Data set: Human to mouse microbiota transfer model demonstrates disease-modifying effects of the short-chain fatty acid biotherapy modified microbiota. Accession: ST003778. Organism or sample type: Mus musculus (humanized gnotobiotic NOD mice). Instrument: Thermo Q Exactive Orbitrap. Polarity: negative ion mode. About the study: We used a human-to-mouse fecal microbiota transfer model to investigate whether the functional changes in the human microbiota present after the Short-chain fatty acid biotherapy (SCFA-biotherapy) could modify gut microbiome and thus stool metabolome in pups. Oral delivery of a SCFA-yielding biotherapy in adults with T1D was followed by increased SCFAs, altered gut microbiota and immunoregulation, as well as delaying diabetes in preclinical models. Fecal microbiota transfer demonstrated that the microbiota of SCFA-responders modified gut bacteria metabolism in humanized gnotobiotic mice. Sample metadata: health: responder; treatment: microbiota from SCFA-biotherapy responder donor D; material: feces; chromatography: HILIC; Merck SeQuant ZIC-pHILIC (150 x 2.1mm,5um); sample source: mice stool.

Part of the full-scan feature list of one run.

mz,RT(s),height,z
714.5071,187,1.0e6,1
505.2988,187,9.7e5,1
740.5197,187,9.4e5,-
509.2501,187,8.7e5,-
449.2477,187,7.1e5,-
867.5107,187,4.9e5,-
627.4413,187,4.4e5,-
633.5100,187,4.4e5,-
427.3697,187,4.1e5,-
463.2892,188,1.9e6,-
575.4625,188,1.9e6,1
573.4514,188,1.7e6,-
625.4784,188,7.1e5,1
469.3892,188,6.9e5,-
486.2561,188,5.0e5,-
653.5096,189,2.7e6,-
437.3631,189,2.4e6,1
467.4096,189,1.7e6,-
482.3377,189,1.5e6,-
630.4776,189,1.3e6,-
551.3343,189,9.6e5,-
363.3264,189,9.3e5,-
577.4824,189,9.1e5,-
568.4656,189,8.1e5,-
433.3315,189,6.7e5,-
287.2299,189,6.3e5,-
616.4612,190,2.2e6,1
552.4628,190,1.9e6,-
553.3422,190,1.3e6,-
594.4811,190,1.1e6,-
436.2383,190,6.6e5,-
411.3472,191,2.2e6,-
527.3040,191,1.9e6,-
507.2751,191,1.4e6,-
739.5051,191,1.1e6,-
566.4786,192,2.0e6,-
366.3452,192,1.7e6,-
548.3049,192,1.5e6,-
353.3062,192,1.1e6,-
380.3242,192,9.5e5,-
327.2889,192,2.8e6,-
397.3318,192,2.6e6,-
593.4776,192,2.6e6,-
446.3347,192,1.1e6,-
482.2618,196,2.0e6,-
511.3048,197,3.0e6,-
211.1337,202,3.0e6,-
92.0657,204,2.8e6,-
345.0999,219,3.0e6,-
479.3203,221,2.8e6,-
200.1737,222,2.2e6,-
329.2322,223,2.5e6,-
257.2128,224,1.8e6,-
536.4762,225,2.6e6,-
426.1961,226,2.4e6,-
497.4566,226,2.3e6,-
634.5112,227,3.1e6,-
425.3630,227,2.8e6,-
255.1969,227,2.6e6,-
467.3189,230,2.4e6,-
241.1832,230,2.0e6,-
442.1923,230,2.3e6,-
355.2852,231,2.7e6,-
219.1752,231,2.7e6,-
413.1826,231,2.1e6,-
365.3421,233,2.7e6,-
584.3558,234,3.1e6,-
447.3468,234,2.8e6,-
247.1625,235,1.9e6,-
283.1917,236,2.7e6,-
281.1898,236,2.6e6,-
498.2914,237,2.6e6,-
294.1481,237,2.0e6,-
275.1487,238,2.5e6,-
281.2899,239,2.7e6,-
285.2436,239,2.0e6,-
263.1298,240,2.3e6,-
523.4717,241,2.4e6,-
444.2130,241,2.2e6,-
360.1483,241,2.1e6,-
143.1076,242,2.2e6,-
275.2015,243,2.9e6,-
557.3273,243,2.1e6,-
197.1181,243,1.9e6,-
330.2352,245,1.8e6,-
560.4760,246,2.1e6,-
436.2460,246,2.1e6,-
564.5071,246,1.8e6,-
512.2684,248,2.6e6,-
225.1857,248,2.2e6,-
330.1341,249,3.0e6,-
281.2899,249,2.6e6,-
422.2669,250,3.0e6,-
308.2675,250,2.9e6,-
487.3071,250,2.0e6,-
251.2017,252,2.4e6,-
375.2747,252,2.2e6,-
476.2433,252,2.2e6,-
297.2797,252,2.2e6,-
240.2050,253,2.7e6,-
